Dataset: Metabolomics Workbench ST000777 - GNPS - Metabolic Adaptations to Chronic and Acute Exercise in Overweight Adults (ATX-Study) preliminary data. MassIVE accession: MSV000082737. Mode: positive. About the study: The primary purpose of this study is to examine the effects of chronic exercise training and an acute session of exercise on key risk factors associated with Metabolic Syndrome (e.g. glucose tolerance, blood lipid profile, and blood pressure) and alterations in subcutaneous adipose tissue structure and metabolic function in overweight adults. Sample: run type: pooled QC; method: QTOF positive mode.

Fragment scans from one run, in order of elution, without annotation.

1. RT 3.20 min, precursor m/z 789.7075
309.2094/7
310.2135/6
311.2078/4
367.2816/64
368.2798/3
369.2871/2
383.2454/4
384.2516/3
385.2533/4
403.2578/2
443.2568/38
444.2608/63
445.2629/54
445.3366/2
445.4110/100
604.5387/5
636.4995/3
637.4979/3
655.5074/6
669.5233/3
727.5308/6
728.5432/3
729.4987/2
729.5417/27
753.6212/46
771.4456/2
789.6990/48

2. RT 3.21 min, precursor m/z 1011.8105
309.2095/7
383.2478/2
401.2541/2
635.4884/3
653.5043/3
667.5148/93
727.5355/11
1011.8056/100

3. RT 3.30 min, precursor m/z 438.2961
113.0000/14
169.0253/59
421.2695/100
438.2954/30

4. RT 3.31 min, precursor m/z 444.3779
59.0632/21
121.0637/5
165.0936/22
209.1087/13
235.9733/7
277.2159/10
315.1786/50
384.2921/9
427.3103/100
444.3772/74

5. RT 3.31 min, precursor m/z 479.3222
59.0636/12
88.1136/57
89.1135/2
89.1178/9
479.3205/100

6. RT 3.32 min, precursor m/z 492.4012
60.0816/2
100.1117/6
101.1077/3
102.1294/100
163.0115/3
307.1035/7
363.1674/16
363.1992/2
391.2879/2
411.1046/3
419.2237/13
433.2619/7
475.2939/26
492.4052/75

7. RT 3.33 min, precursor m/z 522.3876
60.0827/2
102.1284/96
132.1385/28
522.3859/100

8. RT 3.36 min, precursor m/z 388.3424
69.0690/2
88.1136/5
111.0426/4
125.0984/2
129.0548/7
129.0624/5
133.0969/3
135.1151/3
139.1113/3
147.0673/7
173.1258/2
180.9812/2
230.1477/4
265.2527/10
268.0083/2
283.2627/4
296.3339/2
309.2766/100
327.2043/5
328.0817/15
328.1066/7
371.1592/6
371.1844/9
371.2282/39
371.3140/96

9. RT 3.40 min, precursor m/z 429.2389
102.1326/1
262.8783/3
271.1555/11
280.9055/3
300.1549/1
308.9641/3
341.0142/3
346.9879/6
368.9088/6
429.2384/100

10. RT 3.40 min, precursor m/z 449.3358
59.0632/31
348.1813/1
372.0915/1
414.2992/1
431.2480/1
449.3375/100

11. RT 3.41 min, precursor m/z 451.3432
59.0608/9
390.9790/8
451.3456/100

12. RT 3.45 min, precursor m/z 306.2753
88.1128/36
113.0616/20
141.9409/9
163.0516/5
181.1028/10
183.9922/7
201.9946/10
203.1426/3
220.9718/11
264.1681/12
289.1414/3
306.2761/100
